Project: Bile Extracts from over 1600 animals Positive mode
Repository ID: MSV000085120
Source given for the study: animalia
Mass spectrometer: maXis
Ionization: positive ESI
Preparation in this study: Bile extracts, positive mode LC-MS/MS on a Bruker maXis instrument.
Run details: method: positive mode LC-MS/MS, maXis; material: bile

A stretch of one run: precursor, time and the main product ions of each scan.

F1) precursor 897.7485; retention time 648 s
897.7585=10000; 226.9494=7275; 895.7281=4414; 218.9202=1898; 352.8921=1501; 420.8740=1438; 319.2249=1376; 158.9644=1334; 216.9195=1323; 430.8972=1302; 321.2399=1261; 895.6461=1255; 362.9142=1198; 270.9781=1067; 294.9383=1030; 613.4859=973; 284.9949=858; 422.8603=847

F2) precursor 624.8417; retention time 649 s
622.0168=10000; 226.9509=9331; 158.9634=4580; 216.9222=4077; 623.0287=3594; 218.9086=1664; 540.0013=1652; 621.9164=1272; 415.9619=869; 621.8594=789; 558.0039=776; 475.9905=726; 622.9368=621; 455.9884=615; 457.9961=608; 162.0504=565; 177.0532=540; 443.1676=540

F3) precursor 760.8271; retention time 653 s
226.9520=10000; 216.9226=6162; 352.8980=3103; 158.9604=2101; 218.9144=2064; 294.9440=1259; 420.8755=1025; 354.9017=724; 362.9272=703; 184.0793=695; 200.9590=659; 351.1234=571; 422.8996=542; 128.9619=505

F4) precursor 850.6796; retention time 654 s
850.6785=10000; 226.9484=2676; 362.9130=721; 158.9615=630; 373.2238=426; 336.9160=421; 246.1525=403; 446.0209=403; 227.9471=398; 498.9212=398; 238.9554=392; 514.9620=392

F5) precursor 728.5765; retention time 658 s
660.5847=10000; 661.5923=3425; 662.5930=2698; 685.4245=1166; 686.4368=732; 226.9528=709; 158.9605=585; 686.3984=585; 372.2208=531; 663.6042=531; 216.9098=508; 662.5051=438; 682.5157=399; 209.0535=356; 135.0029=329; 177.0116=329; 352.9067=318; 686.3148=310

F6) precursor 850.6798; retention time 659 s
850.6736=10000; 226.9524=1064; 158.9639=978; 645.5250=345; 216.9199=256; 294.9325=240; 484.3054=221; 184.0867=211; 614.9736=211; 430.9099=195; 200.9556=190; 503.2786=179; 848.6651=177

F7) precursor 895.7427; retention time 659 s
895.7339=10000; 226.9526=5688; 319.2236=3501; 420.8907=2223; 158.9668=1597; 639.5014=1559; 321.2399=1417; 352.9008=1173; 216.9241=1017; 320.2274=876; 614.4813=806; 216.9037=777; 613.4780=768; 577.5027=711; 613.4467=702; 642.4967=575; 615.4971=561; 641.5236=523

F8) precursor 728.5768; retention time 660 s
660.5912=10000; 661.5968=6030; 662.5982=3164; 685.4310=1639; 226.9547=1081; 663.6050=1008; 686.4448=946; 158.9603=688; 660.4449=657; 686.3934=439; 129.9737=419; 687.4430=398; 662.5120=388; 687.3774=378

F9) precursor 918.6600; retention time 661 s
850.6738=10000; 851.6783=5615; 226.9483=4783; 852.6867=1808; 158.9611=1235; 851.5954=1188; 319.2180=1053; 639.4694=785; 430.9111=759; 852.5682=718; 851.5415=707; 216.9110=599; 639.5162=599; 362.9367=563; 294.9355=542; 872.6481=527; 915.7780=517; 270.9789=491

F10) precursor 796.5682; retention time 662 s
660.5847=10000; 661.5877=3806; 660.5212=2441; 226.9521=1864; 662.6049=1405; 158.9594=1261; 662.5644=1004; 107.9651=972; 661.5303=836; 216.9189=747; 256.9605=723; 660.4686=643; 157.0900=635; 592.9976=626; 270.9492=586; 726.1522=578; 161.0211=538

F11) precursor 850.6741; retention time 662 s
850.6733=10000; 226.9506=1011; 848.6667=356; 158.9587=313; 430.9174=236; 213.0104=212; 688.6224=173; 158.9326=164; 511.9365=160; 723.4988=149; 243.9342=147

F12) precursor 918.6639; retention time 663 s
850.6709=10000; 851.6809=4888; 226.9514=2286; 852.6846=2162; 639.4780=809; 319.2111=746; 294.9364=705; 875.6532=622; 430.9169=586; 851.4982=555; 158.9528=493; 376.9414=477; 466.3062=420; 447.9873=415; 218.9164=410; 270.9784=410; 601.4870=410; 200.9447=384

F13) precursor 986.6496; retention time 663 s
850.6727=10000; 226.9526=6768; 851.6589=4321; 852.6924=1267; 850.5107=929; 430.9159=865; 921.7114=823; 158.9619=746; 853.7070=682; 294.9414=654; 216.9131=648; 402.9429=556; 270.9839=521; 520.1384=493; 306.8930=486; 277.9510=479; 309.0281=479; 852.6054=479

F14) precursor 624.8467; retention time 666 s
622.0327=10000; 216.9213=3486; 226.9479=3208; 621.9457=2876; 158.9657=2542; 623.0374=1979; 218.9216=1625; 540.0138=1382; 477.9825=1299; 557.9648=1111; 622.9610=875; 539.9771=826; 362.9352=709; 185.9489=695; 413.9255=681; 393.9635=646; 267.9433=625; 479.9048=562

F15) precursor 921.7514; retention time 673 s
921.7554=10000; 226.9454=4685; 319.2190=4436; 850.6722=4424; 639.5005=2487; 851.6801=2407; 321.2380=1798; 852.6779=1426; 312.0366=1279; 158.9614=1164; 641.5206=1152; 319.1606=1097; 362.9174=1042; 320.2310=914; 641.4982=835; 294.9411=817; 603.5390=768; 270.9870=701

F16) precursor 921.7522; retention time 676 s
921.7482=10000; 226.9513=3176; 319.2247=2832; 639.4850=1699; 850.6649=1522; 851.6679=1173; 640.4577=1046; 311.0053=881; 362.9193=872; 641.5176=757; 641.4698=724; 640.5104=699; 850.6108=675; 852.6868=621; 320.2246=588; 158.9606=539; 176.0621=515; 311.9325=515

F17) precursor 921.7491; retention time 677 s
921.7460=10000; 319.2209=4673; 226.9491=3826; 850.6697=2367; 639.4864=1787; 851.6577=1086; 640.4999=1042; 603.5266=953; 641.4997=932; 852.6425=637; 158.9597=612; 312.0303=608; 294.9327=584; 852.6971=490; 227.9486=474; 362.8951=474; 320.2234=466; 362.9239=426

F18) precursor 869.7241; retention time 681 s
869.7293=10000; 226.9497=5435; 158.9662=3157; 319.2178=3115; 613.4920=1632; 176.0661=1334; 614.4537=1177; 362.9149=1143; 216.9158=1019; 227.9539=862; 293.2074=828; 461.1375=712; 430.9146=704; 329.2237=696; 294.9058=679; 867.5716=679; 322.9601=671; 200.9504=654

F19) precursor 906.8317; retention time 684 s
226.9511=10000; 362.9212=3203; 430.9150=2734; 294.9375=1814; 498.8893=698; 158.9625=693; 566.8858=618; 227.9575=439; 363.9315=434; 228.9674=394; 200.9540=361; 226.8824=314; 216.9232=282; 298.0096=264; 135.0026=242; 367.0569=227; 270.9073=202

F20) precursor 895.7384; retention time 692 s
895.7398=10000; 319.2232=3564; 226.9496=3367; 639.4895=1584; 613.4748=1173; 362.9280=1115; 320.2256=665; 352.8900=658; 216.9214=547; 158.9546=540; 577.5107=460; 641.5165=460; 614.4794=442; 640.4566=421; 640.5043=418; 291.1873=407; 265.2552=355; 218.9041=348

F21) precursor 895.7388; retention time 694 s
895.7431=10000; 226.9488=2581; 319.2225=2343; 614.4866=828; 613.4901=737; 639.5036=688; 420.8713=649; 352.8904=639; 640.5189=539; 320.2219=529; 270.9808=474; 488.8554=471; 611.4771=464; 291.1943=445; 321.2302=392; 216.9186=383; 422.8009=370; 158.9642=363

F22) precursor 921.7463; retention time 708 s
226.9502=10000; 921.7520=4590; 319.2260=1909; 362.9221=1884; 243.9366=1495; 639.4804=1495; 158.9660=1406; 227.9516=1305; 430.8877=974; 319.2032=967; 270.9727=923; 294.9381=885; 176.0641=796; 379.9256=764; 311.9374=745; 618.5276=674; 321.2231=643; 312.0253=637

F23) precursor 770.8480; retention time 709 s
226.9495=10000; 158.9608=1431; 362.9204=1223; 430.9093=744; 294.9365=665; 226.8987=487; 227.9533=309

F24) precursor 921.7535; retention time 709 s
226.9490=10000; 447.8980=2153; 312.0406=2018; 362.9269=1978; 294.9316=1818; 319.2167=1818; 243.9434=1476; 640.4850=1204; 158.9634=1180; 311.0097=1093; 639.5009=1069; 200.9505=997; 379.9068=997; 430.9043=981; 172.9753=965; 583.8754=757; 430.8550=742; 270.9804=726

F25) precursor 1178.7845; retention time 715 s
226.9507=10000; 430.9123=7788; 498.9114=4077; 566.8914=3853; 362.9260=2827; 634.8760=2484; 702.8519=2460; 906.8436=1354; 770.8521=1259; 227.9511=1099; 226.8956=1067; 770.8089=852; 269.9845=844; 633.0209=732; 569.9656=724; 635.8016=724; 470.9148=693; 881.8054=693

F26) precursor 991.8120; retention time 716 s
226.9500=10000; 362.9231=2732; 243.9436=2170; 447.9092=1919; 430.9148=1813; 312.0388=1764; 158.9684=1512; 270.9816=1415; 448.0188=1187; 702.7781=903; 310.9819=813; 406.9467=813; 176.0592=781; 420.8857=740; 448.9148=691; 515.8878=683; 294.9382=667; 584.9445=667

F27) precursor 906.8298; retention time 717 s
226.9527=10000; 362.9248=4255; 430.9114=2585; 294.9395=1378; 158.9614=1322; 498.9124=730; 566.8912=465; 430.8094=296; 227.9621=282; 286.0403=204; 228.9557=200

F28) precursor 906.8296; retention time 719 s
226.9504=10000; 362.9202=4097; 430.9120=2495; 294.9377=1498; 158.9635=1219; 498.9008=1209; 227.9530=446; 566.9012=284; 431.8936=279; 270.9632=234; 363.9268=233; 430.8277=233

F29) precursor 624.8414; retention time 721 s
622.0259=10000; 226.9505=3984; 158.9607=2908; 216.9202=2568; 540.0075=2374; 623.0320=1992; 621.9389=1727; 477.9899=1234; 455.9793=999; 218.9205=875; 200.9461=870; 558.0104=793; 475.9998=746; 455.9542=717; 539.9429=640; 284.8982=582; 289.9423=552; 438.2048=505

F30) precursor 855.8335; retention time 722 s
226.9489=10000; 243.9384=2437; 430.9163=1492; 312.0406=1107; 294.9427=1100; 379.9227=1019; 158.9644=1000; 447.9011=982; 216.9218=970; 227.9463=826; 311.0111=808; 270.9734=783; 176.0635=684; 362.9314=677; 175.9437=652; 362.8973=572; 325.2178=528; 352.9026=516
